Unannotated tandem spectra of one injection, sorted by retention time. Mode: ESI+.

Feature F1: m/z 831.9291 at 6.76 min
184.0727,91|185.0741,7
186.0735,3|648.5792,5
744.5544,7|744.5849,43
758.5710,6|772.5620,11
773.5882,9|810.5965,100
811.6022,95|812.6002,45
813.6435,4

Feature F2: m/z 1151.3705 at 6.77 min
184.0738,9|355.0783,10
371.0996,3|373.0989,7
760.5867,95|761.5778,5
782.5646,100|786.5897,10
1151.3553,83

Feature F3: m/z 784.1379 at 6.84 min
124.9991,4|184.0734,100
185.0746,4

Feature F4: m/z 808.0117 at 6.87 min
184.0728,52|185.0749,7
786.5988,75|787.6016,100
788.6020,40

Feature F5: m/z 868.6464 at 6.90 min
184.0726,13|810.5975,100
868.6449,24

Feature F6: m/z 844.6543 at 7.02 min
184.0735,11|786.5989,100
844.6440,30

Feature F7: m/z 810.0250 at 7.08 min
124.9981,4|146.9797,6
184.0727,100|625.5032,5
626.5196,14|750.4955,15
786.5976,12|789.6089,4

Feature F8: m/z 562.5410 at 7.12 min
159.0793,5|177.1113,3
195.1201,22|201.0916,11
219.1731,3|517.4606,100
527.4442,30|545.4606,12
562.5388,80

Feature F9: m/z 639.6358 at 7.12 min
88.1130,43|264.2673,6
534.5200,16|552.5192,4
552.5438,3|622.3030,3
622.4108,1|639.6375,100

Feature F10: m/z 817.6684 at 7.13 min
184.0727,36|185.0747,2
186.0786,2|465.3407,3
634.5285,4|757.5092,3
758.5167,27|759.6353,51
799.6744,3|817.6683,100

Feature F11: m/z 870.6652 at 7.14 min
184.0734,11|812.6135,100
870.6624,22

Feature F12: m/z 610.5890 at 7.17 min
312.2597,9|313.2618,6
337.2845,5|338.2762,7
339.2802,9|355.0620,3
369.3534,4|573.4892,5
574.4800,8|575.4951,100
593.5051,22|610.5856,17

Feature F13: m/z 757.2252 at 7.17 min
184.0742,100

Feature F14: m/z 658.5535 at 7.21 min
203.1795,5|269.2272,9
287.2373,13|337.2743,100
339.2906,10|361.2744,15
623.5048,33|641.5135,48

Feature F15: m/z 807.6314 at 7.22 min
184.0738,4|185.0786,1
579.5348,7|624.5673,11
720.5507,5|748.5560,19
807.6292,100

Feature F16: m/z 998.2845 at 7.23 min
223.0646,2|266.9997,3
281.0514,8|297.0838,2
341.0193,8|355.0712,23
371.1021,24|415.0360,2
429.0895,18|445.1209,16
503.1073,9|519.1388,3
963.2495,15|998.2851,100

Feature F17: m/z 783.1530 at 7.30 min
124.9964,5|184.0719,100
185.0773,16|264.2678,3
641.5384,4|760.5884,13
764.6425,8|765.6580,12

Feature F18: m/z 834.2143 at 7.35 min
184.0728,3|223.0636,4
266.9986,6|281.0513,10
297.0829,2|341.0173,10
355.0703,36|371.1011,39
429.0887,14|445.1202,18
650.5866,2|774.5746,3
775.5764,4|834.2182,100

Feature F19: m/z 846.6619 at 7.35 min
184.0733,18|788.6132,100

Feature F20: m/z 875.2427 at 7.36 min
59.0633,6|184.0726,5
787.6118,3|788.6252,33
816.6282,5|875.2449,100

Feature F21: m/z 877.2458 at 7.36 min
59.0640,4|184.0739,5
788.6123,11|789.6193,34
790.6163,3|811.6075,1
818.5161,2|877.2416,100

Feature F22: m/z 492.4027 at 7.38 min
60.0897,3|100.1138,7
101.1130,3|102.1294,100
149.0238,3|251.0519,8
307.1094,8|363.1738,36
391.2850,10|419.2382,18
475.2976,45|492.4026,83

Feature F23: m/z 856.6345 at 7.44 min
184.0729,11|673.5152,1
796.6281,2|797.5035,1
797.6229,1|798.6332,18
856.6381,100

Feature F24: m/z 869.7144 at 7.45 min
184.0732,22|782.5696,7
810.5880,4|811.6022,39
811.6636,100|869.7164,12

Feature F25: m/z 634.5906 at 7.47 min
239.1491,5|261.2212,5
269.2229,4|287.2370,7
311.2578,4|313.2730,59
335.2564,6|337.2737,15
339.2892,20|361.2729,9
599.5006,100|617.5111,45
634.5920,25

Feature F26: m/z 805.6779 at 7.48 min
184.0730,18|413.2666,1
414.2676,1|415.2768,1
622.4836,1|622.6154,1
746.4775,1|746.5912,2
747.6094,2|773.6524,1
774.6517,1|788.6133,1
796.6309,1|805.6697,100

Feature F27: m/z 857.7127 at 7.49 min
184.0727,21|799.6562,100

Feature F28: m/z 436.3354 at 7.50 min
71.0865,4|118.9146,7
149.0229,51|162.9442,4
167.0360,15|250.2588,4
279.1570,16|358.9409,6
391.2820,82|397.3022,23
406.3036,40|419.3325,6
436.3406,100

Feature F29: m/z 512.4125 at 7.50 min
89.0636,4|133.0874,5
177.1117,2|256.2565,3
256.2666,2|283.2566,2
327.2032,37|495.3895,5
512.4140,100

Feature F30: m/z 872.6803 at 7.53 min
184.0730,15|814.6292,100

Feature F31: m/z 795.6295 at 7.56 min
184.0733,2|572.5819,1
612.5663,10|700.2640,1
736.5555,22|795.6278,100

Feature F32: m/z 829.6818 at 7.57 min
184.0727,18|646.4764,2
649.6234,2|666.6354,1
667.6464,5|769.5154,1
770.4771,1|770.4999,1
771.5798,1|771.6137,2
811.6719,1|821.6493,3
822.6552,2|829.6741,100

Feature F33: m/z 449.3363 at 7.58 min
59.0633,77|162.9455,10
262.2587,5|350.3359,2
410.2944,7|410.3101,8
419.3102,67|449.3371,100

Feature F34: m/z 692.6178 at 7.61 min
55.0652,1|83.0910,2
100.1129,36|184.0659,4
319.1920,4|319.2106,1
320.1885,1|320.2036,1
595.2352,2|632.4613,11
657.5549,3|692.6102,100

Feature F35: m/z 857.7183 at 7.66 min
184.0721,20|799.6619,100
857.7095,24

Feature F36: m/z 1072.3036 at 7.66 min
266.9981,3|281.0509,6
297.0800,1|341.0164,6
355.0697,22|371.1011,18
429.0887,15|445.1186,14
503.1076,7|519.1382,3
577.1251,2|1021.2433,1
1037.2672,14|1072.3042,100

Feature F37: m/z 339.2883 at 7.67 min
95.0883,7|98.9749,24
102.1284,8|114.9620,13
121.1001,9|158.9951,19
159.0363,13|219.0541,35
219.0932,10|227.0838,5
256.9658,8|279.0670,8
279.0894,6|339.2892,100

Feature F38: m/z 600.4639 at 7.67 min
89.0640,4|133.0873,6
177.1105,4|177.1198,2
315.2738,1|383.3150,6
411.3589,2|415.2519,20
415.2774,2|439.3745,5
583.4276,3|583.4451,2
600.4648,100

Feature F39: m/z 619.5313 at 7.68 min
337.2755,9|339.2919,8
437.3281,2|521.4523,2
527.4827,11|545.4861,2
583.4843,2|601.5154,53
619.5300,100

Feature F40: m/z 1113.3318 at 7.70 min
59.0644,1|1113.3284,100

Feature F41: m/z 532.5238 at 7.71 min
55.0201,5|89.0589,9
107.0733,3|133.0842,4
143.0156,32|151.0962,44
329.2123,39|333.3130,5
403.2301,11|515.3483,4
515.3675,9|515.4157,85
532.5279,100

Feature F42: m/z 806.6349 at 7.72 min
184.0727,95|385.2766,11
386.2806,18|387.2882,12
389.3073,12|415.3166,14
421.3321,12|504.8612,11
604.5964,21|665.5864,14
665.6088,14|747.4939,15
748.6213,100|777.0995,13

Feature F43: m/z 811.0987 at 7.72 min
184.0728,19|605.6086,3
626.5800,8|627.5864,76
630.6159,4|750.5785,9
751.5795,100|752.5773,3

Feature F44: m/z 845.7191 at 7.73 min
184.0727,20|787.5956,3
787.6663,100|845.7176,18

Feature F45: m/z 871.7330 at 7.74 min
184.0728,17|813.6817,100
871.7343,17

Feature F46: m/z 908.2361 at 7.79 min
223.0638,2|266.9977,4
281.0509,9|297.0825,3
341.0173,10|355.0699,27
371.1005,29|415.0398,1
429.0884,14|445.1184,20
503.1069,3|519.1359,4
521.1176,1|908.2354,100

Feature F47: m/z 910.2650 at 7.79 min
281.0502,38|341.0175,37
355.0695,96|356.0699,50
357.0675,60|371.1003,100
372.1007,55|373.0984,63
429.0871,39|430.0895,25
431.0856,37|445.1183,60
446.1213,32|447.1147,70

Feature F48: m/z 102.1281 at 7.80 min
58.0691,3|60.0479,44
60.0846,35|74.0988,2
102.1296,100

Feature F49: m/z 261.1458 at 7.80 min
98.9809,100|141.0414,7
143.0550,7|159.9697,7
201.0603,25|261.1435,38

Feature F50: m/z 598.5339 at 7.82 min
299.2547,4|313.2874,6
563.4985,100|598.5414,17

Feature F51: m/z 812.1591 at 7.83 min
184.0729,33|264.2689,20
265.2703,13|613.6061,11
631.6194,39|776.5984,13
777.6036,8|787.6637,16
788.6718,9|793.6667,100
794.6733,13|809.6519,26
810.6577,23|812.1561,27

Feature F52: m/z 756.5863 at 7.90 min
184.0725,4|322.3485,2
337.2745,24|339.2933,1
369.3458,1|392.2893,1
420.3209,13|460.2767,4
494.3660,1|551.5000,1
615.5688,8|697.4745,2
756.5769,100

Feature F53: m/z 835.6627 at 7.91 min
652.5986,11|776.5894,21
835.6615,100

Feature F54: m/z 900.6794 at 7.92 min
184.0734,11|813.6821,11
841.5892,1|841.6218,1
842.6594,1|900.6769,100

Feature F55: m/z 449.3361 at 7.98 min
59.0631,58|419.3062,2
419.3395,3|420.3221,20
449.3366,100

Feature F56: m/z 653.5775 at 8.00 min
59.0637,20|88.1125,2
355.2811,6|356.2907,7
379.2890,4|380.2848,7
408.3089,3|436.3456,1
464.3763,2|520.4347,3
576.5012,3|576.5695,3
618.5474,1|653.5786,100

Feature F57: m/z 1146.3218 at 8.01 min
221.0846,2|266.9987,2
281.0514,7|341.0182,7
355.0705,21|371.1014,21
429.0889,20|445.1199,18
503.1065,8|519.1381,4
577.1236,2|1095.2438,3
1111.2869,21|1146.3208,100

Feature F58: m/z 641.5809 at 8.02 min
339.2879,11|340.2932,33
341.2951,39|342.2995,25
604.5321,9|605.5461,5
606.5410,100|623.5642,4
624.5497,13|641.5803,85

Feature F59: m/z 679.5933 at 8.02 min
59.0632,19|88.1149,1
369.3524,3|581.5440,4
603.5811,2|661.5449,3
662.4454,3|679.5937,100

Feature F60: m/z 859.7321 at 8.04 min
184.0730,18|801.6794,100
859.7299,29

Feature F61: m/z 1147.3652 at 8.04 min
281.0510,24|341.0170,21
342.0156,9|355.0696,77
356.0706,41|371.1008,74
372.1018,39|429.0881,55
430.0894,40|445.1194,49
446.1208,33|503.1084,16
504.1079,14|1112.2859,100

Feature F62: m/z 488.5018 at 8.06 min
88.1165,9|89.0613,11
107.0713,62|133.0879,7
177.1132,6|289.2727,47
303.2934,11|327.2441,8
343.1831,6|359.2071,54
458.3192,10|471.3370,100
471.4746,70|488.4950,62

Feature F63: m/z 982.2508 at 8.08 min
223.0611,2|266.9981,1
281.0518,4|297.0891,1
341.0167,7|355.0698,14
371.0982,20|429.0891,9
431.0724,2|445.1201,14
445.1404,2|519.1403,3
921.6484,1|982.2533,100

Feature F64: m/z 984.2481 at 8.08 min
281.0474,2|341.0188,3
355.0690,10|357.0676,6
371.1024,10|372.1037,4
373.0977,5|429.0844,4
431.0864,3|445.1135,3
445.1289,2|446.1161,6
447.1132,2|984.2534,100

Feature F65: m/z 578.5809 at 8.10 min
83.0873,2|239.2352,1
266.2839,34|284.2915,8
312.3243,13|560.5430,2
560.5723,34|578.5851,100

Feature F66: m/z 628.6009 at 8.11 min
250.2583,2|262.2520,23
264.2706,15|280.2552,2
328.2907,3|341.2973,2
383.3080,2|411.3482,11
439.3722,6|439.3930,2
467.3995,3|593.5381,7
610.5875,5|628.5974,100

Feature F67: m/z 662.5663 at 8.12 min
203.1784,5|269.2264,11
269.2330,5|287.2407,18
341.3027,77|361.2644,5
361.2795,11|627.5269,100
644.6168,6|645.5408,50

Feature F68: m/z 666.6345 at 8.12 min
264.2750,12|282.2748,8
311.2953,55|338.2716,10
339.2781,7|340.2896,21
365.2910,6|367.3134,17
369.3202,6|369.3375,6
630.6310,7|631.5549,96
648.6285,100|649.5626,17

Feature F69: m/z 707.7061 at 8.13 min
88.1142,17|184.0773,5
250.2499,6|262.2591,8
321.2115,9|590.5858,88
592.5821,27|608.6027,9
620.5875,23|672.5477,6
674.4872,10|689.4625,10
690.5692,13|707.6966,100

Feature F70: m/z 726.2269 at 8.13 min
59.0637,3|357.2094,29
643.4965,5|644.5314,100
666.4714,56

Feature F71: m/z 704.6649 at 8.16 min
59.0635,7|184.0741,48
185.0734,6|317.2102,8
318.2181,10|335.2183,26
336.2216,19|369.3481,27
370.3578,44|628.6028,18
644.4163,6|644.5435,5
686.5594,9|704.6661,100

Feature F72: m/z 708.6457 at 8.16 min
88.0748,6|88.1136,53
100.1139,9|250.2487,5
264.2699,8|296.2950,13
495.2674,9|551.3380,7
590.5955,6|591.5999,12
593.5531,6|607.3882,7
663.4620,13|708.6520,100

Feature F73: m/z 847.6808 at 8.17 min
184.0736,29|219.1790,3
548.4002,6|664.5710,8
689.4977,5|746.5853,4
759.5683,7|760.5814,100
788.5631,11|789.6190,28
801.5984,4|812.6813,14
830.6423,5|837.6612,6

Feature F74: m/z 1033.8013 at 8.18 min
413.2607,23|642.5867,4
643.5229,100|902.6754,5
1033.7972,73

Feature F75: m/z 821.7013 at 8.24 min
184.0739,1|185.0737,1
186.0791,1|430.2418,1
608.6192,2|614.6063,1
638.6386,8|762.5875,3
762.6359,19|763.5883,1
763.6026,2|778.5866,1
819.0946,1|821.7020,100

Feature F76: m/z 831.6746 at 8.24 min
184.0748,17|185.0749,4
186.0786,7|651.6469,2
669.6492,1|765.6016,3
772.4805,2|773.5804,2
773.6267,4|773.6598,6
779.5991,1|825.6524,2
825.6823,3|831.6777,100

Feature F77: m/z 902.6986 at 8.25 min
184.0725,13|815.6964,26
867.7070,1|902.6981,100

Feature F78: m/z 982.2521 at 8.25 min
223.0627,1|266.9981,2
281.0515,5|297.0818,2
341.0168,6|355.0692,17
371.1011,19|415.0352,1
429.0872,8|445.1188,12
503.1043,2|519.1375,3
521.1174,1|982.2547,100

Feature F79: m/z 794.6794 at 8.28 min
184.0741,4|252.2650,1
264.2687,16|282.2766,1
368.3884,1|602.6351,1
614.6180,6|614.6401,1
616.6373,3|632.6345,4
735.5517,1|794.6819,100

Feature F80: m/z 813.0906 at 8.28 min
184.0723,4|252.2671,4
264.2696,32|282.2757,4
602.6184,3|614.6223,12
616.6359,6|632.6326,43
650.6359,6|794.6840,100

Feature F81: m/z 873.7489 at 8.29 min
184.0729,20|815.6978,100
873.7402,22

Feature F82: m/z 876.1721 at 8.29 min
184.0731,27|185.0770,6
548.4629,8|549.4633,6
778.6065,29|779.6127,14
815.7015,10|816.5781,10
816.6353,14|817.7051,61
837.6862,65|838.6835,24
846.1588,49|876.1713,100

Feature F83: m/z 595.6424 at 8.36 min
59.0627,6|88.1142,78
508.5537,4|535.4650,36
578.4932,4|595.6470,100

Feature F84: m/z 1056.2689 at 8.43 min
266.9984,1|281.0498,3
297.0810,1|341.0154,6
355.0701,13|371.1016,14
415.0265,1|429.0852,7
445.1152,10|503.1047,3
519.1359,2|593.1643,1
745.1406,1|1056.2716,100

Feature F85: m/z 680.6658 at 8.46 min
59.0639,11|381.2986,19
383.3154,21|407.3127,5
463.3783,11|491.4102,5
495.2616,6|519.4381,9
547.4724,6|551.3235,6
575.5022,9|607.3852,8
663.4493,29|680.6632,100

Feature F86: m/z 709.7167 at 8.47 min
88.1137,25|236.2375,2
264.2693,2|574.5888,1
586.5932,1|604.5997,14
622.6118,8|707.4362,1
709.7169,100

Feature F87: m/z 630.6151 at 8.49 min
100.1120,1|250.2509,1
252.2690,2|262.2514,14
264.2689,21|280.2629,2
282.2802,4|290.2839,1
595.5343,1|595.5876,1
600.6100,3|612.6049,7
613.4496,1|630.6147,100

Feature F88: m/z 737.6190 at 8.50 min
59.0663,5|88.1148,5
180.0006,2|369.3560,4
370.3542,2|431.2803,3
579.5256,12|620.6181,2
632.6226,4|637.6156,6
677.5044,2|702.5770,8
720.6176,3|737.6176,100

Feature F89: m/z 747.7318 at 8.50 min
184.0729,3|262.2542,12
264.2685,9|369.3533,12
370.3547,11|612.6088,11
630.6155,100|648.6273,28
687.5908,7|747.7258,25

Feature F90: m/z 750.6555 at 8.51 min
88.0779,4|88.1130,100
102.1295,9|161.1286,4
310.3116,26|369.3528,52
521.4572,7|523.4626,6
537.4957,4|547.4841,5
632.6311,5|633.6375,17
644.5950,4

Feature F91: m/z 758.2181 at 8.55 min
147.0654,3|207.0331,2
221.0842,5|266.9989,1
281.0521,23|295.1032,1
326.9671,2|341.0186,11
355.0710,7|415.0368,8
429.0891,12|503.1073,17
741.1962,1|758.2202,100

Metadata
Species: Rattus norvegicus
Run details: method: RP LC-QTOF; material: plasma
Data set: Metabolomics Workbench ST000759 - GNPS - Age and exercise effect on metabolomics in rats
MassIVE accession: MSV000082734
